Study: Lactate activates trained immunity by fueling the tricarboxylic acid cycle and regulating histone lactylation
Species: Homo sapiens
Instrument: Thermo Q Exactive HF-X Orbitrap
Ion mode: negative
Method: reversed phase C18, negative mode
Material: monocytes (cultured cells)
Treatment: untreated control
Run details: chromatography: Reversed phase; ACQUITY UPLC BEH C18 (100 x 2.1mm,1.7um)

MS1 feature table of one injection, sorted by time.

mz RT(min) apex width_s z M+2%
260.0601 3.10 7.3e3 8 - -
335.0925 3.10 6.6e3 5 - -
274.1201 3.10 5.4e3 5 - -
261.0414 3.10 5.2e3 6 - -
174.0412 3.10 5.0e3 8 - -
310.0608 3.10 4.8e3 11 - -
323.0421 3.10 4.3e3 7 - -
235.1092 3.10 8.4e3 5 - -
296.9804 3.10 5.5e3 6 - -
364.0365 3.10 5.5e3 7 - -
209.1049 3.11 6.3e3 5 - -
212.9998 3.11 4.7e3 8 - -
271.0761 3.12 2.9e4 6 1 5
213.0023 3.12 7.3e3 6 - -
235.9539 3.12 4.8e3 10 - -
151.0616 3.12 3.8e3 4 - -
246.0445 3.14 1.8e4 7 - -
185.0824 3.14 1.1e4 186 - -
262.0758 3.14 1.9e4 23 1 -
291.0661 3.14 6.7e3 4 - -
264.1009 3.14 5.5e3 17 - -
308.0452 3.14 4.3e3 7 - -
180.0341 3.14 4.0e3 19 - -
250.0394 3.16 9.6e3 5 - -
188.0358 3.16 8.5e3 6 - -
292.0501 3.16 8.2e3 14 - -
252.0551 3.17 2.1e4 7 1 -
248.0601 3.17 8.9e3 7 - -
218.0495 3.17 5.4e3 4 - -
294.1022 3.19 1.1e4 7 1 -
159.0668 3.19 5.9e3 77 - -
216.0340 3.19 1.6e4 6 - -
222.8507 3.19 6.0e3 32 - -
281.0896 3.21 2.0e4 6 1 -
247.0285 3.21 9.9e3 4 - -
258.0445 3.21 5.2e3 7 - -
206.0497 3.21 4.0e3 4 - -
208.0654 3.21 1.6e4 5 - -
167.0216 3.21 1.4e4 19 - -
274.0758 3.21 1.3e4 8 - -
